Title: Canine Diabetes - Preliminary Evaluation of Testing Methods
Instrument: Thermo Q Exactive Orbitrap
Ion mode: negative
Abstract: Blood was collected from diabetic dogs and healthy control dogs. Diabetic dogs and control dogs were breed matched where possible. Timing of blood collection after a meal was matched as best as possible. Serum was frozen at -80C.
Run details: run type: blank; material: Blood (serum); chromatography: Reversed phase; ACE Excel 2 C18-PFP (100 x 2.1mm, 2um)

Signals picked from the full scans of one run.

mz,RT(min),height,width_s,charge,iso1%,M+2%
333.145,10.27,3.9e4,2,-,-,-
96.960,10.27,3.9e4,58,-,-,-
264.012,10.28,5.8e4,9,-,-,-
155.071,10.28,5.3e4,5,-,-,-
180.030,10.28,3.8e4,8,-,-,-
182.896,10.28,3.5e4,51,-,-,-
181.001,10.28,3.4e4,6,-,-,-
281.003,10.29,3.8e4,8,-,-,-
245.057,10.29,1.8e5,2,1,12,-
387.117,10.29,1.1e5,2,1,19,-
91.030,10.30,4.8e4,6,-,-,-
146.961,10.33,1.7e5,83,-,-,-
225.113,10.34,5.7e4,2,-,-,-
375.167,10.38,2.4e5,2,1,21,4
89.024,10.38,1.7e5,87,-,-,-
439.247,10.38,5.3e4,2,1,22,36
449.276,10.39,1.3e5,2,1,24,-
148.052,10.39,1.2e5,62,-,-,-
125.036,10.39,1.0e5,29,-,-,-
189.078,10.39,3.8e4,16,-,-,-
154.062,10.39,3.3e4,25,-,-,-
378.918,10.40,4.9e4,50,-,-,-
201.113,10.40,3.7e4,4,-,-,-
211.097,10.41,1.0e5,3,1,11,-
113.035,10.42,7.6e4,69,-,-,-
141.031,10.42,4.7e4,69,-,-,-
213.113,10.42,4.2e4,2,-,-,-
84.009,10.42,4.5e4,30,-,-,-
99.020,10.42,3.8e4,17,-,-,-
237.111,10.43,9.6e4,2,1,11,-
91.030,10.43,5.6e4,7,-,-,-
285.134,10.44,3.7e4,2,-,-,-
95.025,10.45,6.4e4,34,-,-,-
439.247,10.47,2.0e5,2,1,26,33
107.025,10.48,1.1e5,37,-,-,-
287.150,10.48,7.5e4,2,1,19,-
90.980,10.51,3.6e4,22,-,-,-
301.072,10.51,9.6e4,2,1,19,-
251.096,10.51,3.2e4,5,-,-,-
329.233,10.52,7.7e4,3,1,22,-
82.029,10.52,4.0e4,38,-,-,-
180.079,10.54,4.6e4,4,-,-,-
310.163,10.54,2.4e5,2,1,15,-
278.153,10.54,9.5e4,2,1,16,28
217.063,10.54,5.6e4,3,-,-,-
372.134,10.54,4.9e4,2,-,-,-
300.135,10.54,4.2e4,2,-,-,-
173.118,10.55,1.2e5,3,1,9,-
378.151,10.55,3.2e4,2,-,-,-
320.886,10.55,4.5e4,52,-,-,-
123.020,10.56,4.2e4,37,-,-,-
98.024,10.56,7.2e4,3,-,-,-
126.031,10.57,4.5e4,37,-,-,-
335.125,10.59,2.5e5,3,1,17,-
439.247,10.59,2.0e5,2,1,24,34
210.041,10.60,6.8e4,4,-,-,-
104.025,10.60,3.2e4,37,-,-,-
93.007,10.60,1.0e5,32,-,-,-
84.990,10.64,3.3e4,50,-,-,-
169.087,10.64,1.1e5,3,1,12,-
267.087,10.64,5.8e4,3,1,20,-
357.106,10.67,7.7e4,2,1,16,-
218.046,10.67,2.1e5,2,1,11,-
403.112,10.67,1.9e5,2,1,22,-
174.056,10.67,9.6e4,2,-,-,-
190.051,10.67,9.1e4,2,-,-,-
393.083,10.67,4.8e4,2,1,23,28
419.077,10.67,4.1e4,2,-,-,-
425.094,10.67,4.0e4,2,1,21,-
248.960,10.68,1.8e5,83,-,-,-
261.052,10.68,6.7e4,2,1,17,-
141.092,10.70,4.7e4,3,-,-,-
329.233,10.70,4.4e4,3,1,21,-
114.990,10.70,6.7e4,84,-,-,-
227.129,10.73,7.4e4,3,1,12,-
225.150,10.75,1.2e5,3,1,15,-
241.144,10.81,3.6e4,3,-,-,-
169.087,10.84,7.6e4,3,1,14,-
489.104,10.84,4.3e4,2,1,25,-
92.007,10.86,2.7e5,87,-,-,-
164.084,10.86,4.1e4,4,-,-,-
90.980,10.86,3.8e4,12,-,-,-
127.015,10.86,1.0e5,86,-,-,-
229.062,10.87,3.1e5,2,-,-,-
428.085,10.87,1.3e5,3,1,15,-
401.133,10.87,1.3e5,2,1,19,-
376.069,10.87,1.0e5,2,-,-,-
434.101,10.87,5.5e4,3,-,-,-
336.083,10.87,3.9e4,2,-,-,-
391.104,10.87,3.3e4,1,-,-,-
157.064,10.88,1.1e5,2,-,-,-
564.293,10.88,6.1e4,2,1,35,-
369.122,10.88,5.6e4,2,-,-,-
98.995,10.88,3.6e4,1,-,-,-
276.145,10.88,2.7e5,2,1,12,-
461.287,10.88,2.5e5,2,1,23,-
326.127,10.88,1.5e5,2,1,20,-
266.116,10.88,1.4e5,2,1,15,40
84.081,10.88,9.3e4,2,-,-,-
551.256,10.88,8.0e4,2,1,12,-
356.086,10.88,6.3e4,3,-,-,-
328.116,10.88,6.2e4,2,-,-,-
356.013,10.88,5.5e4,2,-,-,-
545.239,10.88,4.8e4,2,-,-,-
378.070,10.88,4.4e4,2,-,-,-
350.069,10.88,6.2e4,2,-,-,-
187.062,10.88,4.1e4,13,-,-,-
358.010,10.88,3.6e4,2,-,-,-
496.072,10.88,3.5e4,3,-,-,-
444.058,10.88,3.2e4,3,-,-,-
314.184,10.89,6.9e4,2,1,15,-
431.228,10.89,4.9e4,2,1,24,-
367.118,10.89,6.6e4,3,-,-,-
489.103,10.89,4.5e4,2,1,25,-
110.025,10.90,3.7e4,84,-,-,-
91.026,10.90,4.0e4,47,-,-,-
187.134,10.91,1.5e5,3,1,13,-
309.171,10.93,9.1e4,2,1,20,-
459.191,10.95,7.4e4,2,1,26,-
465.208,10.95,6.7e4,2,1,30,-
365.210,10.95,2.0e5,2,1,20,32
129.976,10.95,1.9e5,31,-,-,-
387.192,10.95,7.8e4,2,1,22,31
119.947,10.96,1.4e5,31,-,-,-
121.944,10.96,5.1e4,31,-,-,-
271.191,10.96,3.3e4,3,-,-,-
162.020,10.97,8.0e4,2,-,-,-
301.166,10.97,5.8e4,2,-,-,-
194.046,10.97,5.5e4,3,-,-,-
203.129,10.97,4.2e4,3,-,-,-
333.145,10.98,1.5e5,2,1,19,-
251.126,10.99,5.9e4,2,-,-,-
387.156,10.99,6.8e4,2,1,23,-
154.899,11.00,3.6e4,31,-,-,-
128.960,11.01,3.9e4,32,-,-,-
183.005,11.02,1.7e5,3,1,6,-
431.229,11.02,4.0e4,2,1,26,-
238.932,11.05,4.5e4,31,-,-,-
152.036,11.05,4.3e4,5,-,-,-
439.247,11.06,1.5e5,4,-,-,-
256.192,11.06,4.5e4,2,-,-,-
387.192,11.07,7.6e4,2,1,18,34
365.210,11.07,2.2e5,2,1,21,29
465.208,11.07,6.2e4,2,1,27,-
459.191,11.08,6.7e4,2,1,22,-
440.250,11.08,3.7e4,4,-,-,-
441.244,11.08,5.3e4,3,1,21,-
450.279,11.08,1.0e5,4,1,21,-
121.052,11.08,8.0e4,40,-,-,-
140.047,11.08,7.7e4,42,-,-,-
121.041,11.08,5.2e4,59,-,-,-
173.118,11.08,4.1e4,13,-,-,-
215.165,11.09,4.1e4,2,-,-,-
403.270,11.09,6.5e4,4,-,-,-
138.067,11.09,3.8e4,40,-,-,-
147.068,11.09,3.4e4,32,-,-,-
88.004,11.10,9.0e4,23,-,-,-
181.088,11.11,3.8e4,4,-,-,-
179.071,11.11,1.4e5,4,-,-,-
180.079,11.11,1.1e5,4,-,-,-
379.151,11.13,3.3e4,2,-,-,-
92.025,11.14,3.3e5,84,-,-,-
189.067,11.14,1.6e5,2,1,13,-
375.117,11.14,1.6e5,2,1,18,-
233.057,11.14,7.3e4,2,-,-,-
146.061,11.14,5.3e4,2,-,-,-
144.045,11.14,3.7e4,2,-,-,-
95.025,11.15,6.6e4,32,-,-,-
104.025,11.15,3.5e4,32,-,-,-
80.025,11.15,3.3e4,16,-,-,-
239.060,11.16,2.1e5,3,-,-,-
301.165,11.16,4.7e4,2,-,-,-
240.060,11.16,3.5e4,3,-,-,-
98.024,11.17,8.0e4,47,-,-,-
97.040,11.17,3.9e4,75,-,-,-
243.160,11.17,1.7e5,2,1,12,-
214.072,11.18,1.8e5,2,1,8,-
356.133,11.18,5.5e4,2,1,21,-
401.132,11.20,4.1e4,2,-,-,-
125.097,11.21,8.6e4,3,-,-,-
211.134,11.21,5.8e4,2,-,-,-
237.074,11.21,1.2e5,3,1,10,-
299.186,11.21,6.2e4,3,1,17,-
102.949,11.21,5.6e4,83,-,-,-
180.900,11.22,1.1e5,83,-,-,-
90.980,11.22,3.8e4,18,-,-,-
144.943,11.22,3.3e4,83,-,-,-
91.030,11.25,6.8e4,56,-,-,-
397.040,11.26,3.5e4,2,-,-,-
260.916,11.26,6.3e4,30,-,-,-
120.020,11.28,4.1e4,72,-,-,-
227.129,11.28,2.9e5,2,1,13,-
88.988,11.28,2.1e5,7,-,-,-
140.986,11.29,1.6e5,84,-,-,-
199.097,11.29,6.5e4,4,1,12,-
285.126,11.29,3.3e4,12,-,-,-
288.145,11.30,3.3e5,2,1,13,-
214.072,11.30,2.4e5,2,1,8,-
290.197,11.30,1.6e5,14,-,-,-
171.066,11.30,1.4e5,2,1,10,-
